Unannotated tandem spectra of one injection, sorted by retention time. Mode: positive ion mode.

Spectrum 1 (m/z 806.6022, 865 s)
Mass|Relative intensity
97.1043|904
146.9831|1329
184.0724|10000
185.0761|1288
191.1744|904
385.2715|1794
625.5176|2316
626.5078|2520
665.5908|3589
666.5864|1876
667.6050|1246
745.4799|1658
749.5231|1192
806.6039|904

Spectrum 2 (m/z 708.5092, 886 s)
Mass|Relative intensity
439.2054|1921
495.2635|8433
496.2668|2534
497.2744|684
551.3260|10000
552.3298|3557
553.3324|822
607.3891|8564
608.3899|4080
609.4003|889
663.4542|6064
664.4541|3647
665.4578|1194
666.4597|645

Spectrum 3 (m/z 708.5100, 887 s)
Mass|Relative intensity
383.1390|881
439.2006|2312
440.2054|1029
495.2639|7563
496.2673|3137
551.3271|10000
552.3296|4343
553.3270|663
607.3899|9121
608.3904|6016
609.3983|977
663.4530|7510
664.4554|3467
665.4557|679

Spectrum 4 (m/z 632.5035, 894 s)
Mass|Relative intensity
117.9594|590
178.1528|610
191.1038|952
202.1174|910
216.1393|993
217.1809|590
283.2579|620
322.1478|641
337.1763|1044
349.1757|786
366.2040|734
415.3514|641
616.4727|1954
632.5021|10000

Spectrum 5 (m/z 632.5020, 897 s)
Mass|Relative intensity
151.0767|1005
202.1198|2025
203.1210|958
216.1368|850
262.2508|1051
264.2595|1205
282.2737|1376
306.1478|1267
354.2064|927
366.2054|881
588.4340|897
615.4731|958
616.4539|1654
632.5007|10000

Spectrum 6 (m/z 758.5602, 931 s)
Mass|Relative intensity
125.0001|1737
147.1147|1109
157.1010|1109
177.1105|998
184.0733|10000
185.0697|776
364.1949|721
390.3029|832
504.3347|1017
600.5156|1035
697.4905|887
698.4948|758
716.4876|1072
733.9758|887

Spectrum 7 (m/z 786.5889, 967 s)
Mass|Relative intensity
104.1448|593
125.0000|572
184.0714|10000
185.0774|487
186.0808|562
196.0329|604
221.0578|487
253.2988|508
339.1551|604
599.5058|530
642.5682|773
646.4701|508
679.4428|657
786.5988|1440

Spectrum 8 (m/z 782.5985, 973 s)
Mass|Relative intensity
146.9813|758
184.0731|10000
598.4813|493
599.4934|508
641.5828|1427
642.5876|588
721.4721|640
780.5485|588

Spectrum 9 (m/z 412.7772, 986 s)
Mass|Relative intensity
125.0002|2002
163.0145|3882
181.0271|1471
184.0708|1322
192.9603|1648
319.1933|8149
320.1943|2664
323.2235|1573
337.2042|10000
338.2044|1648
339.2129|1638
341.2310|1415
343.1949|1360
361.2127|1332

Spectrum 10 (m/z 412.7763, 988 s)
Mass|Relative intensity
125.0021|1503
136.9317|2046
154.9408|2798
163.0164|1743
166.0639|1639
184.0735|1628
210.9687|1670
319.1956|9258
320.1966|1785
321.2057|1472
323.2207|2673
337.2041|10000
339.2165|2014
343.2019|1681

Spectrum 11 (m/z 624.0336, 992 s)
Mass|Relative intensity
477.9887|609
540.0053|1366
558.0136|512
622.0282|10000

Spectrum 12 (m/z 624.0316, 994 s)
Mass|Relative intensity
477.9884|493
540.0029|1355
558.0162|471
622.0287|10000

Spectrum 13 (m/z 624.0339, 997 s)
Mass|Relative intensity
477.9888|427
540.0067|1206
622.0285|10000

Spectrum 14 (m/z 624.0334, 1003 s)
Mass|Relative intensity
477.9875|518
540.0051|1266
558.0169|467
622.0289|10000

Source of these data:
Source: Mus musculus
Mass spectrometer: maXis
Preparation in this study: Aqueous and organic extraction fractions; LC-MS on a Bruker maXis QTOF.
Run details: extract: aqueous
Data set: Mouse dataset
Tags: Mouse
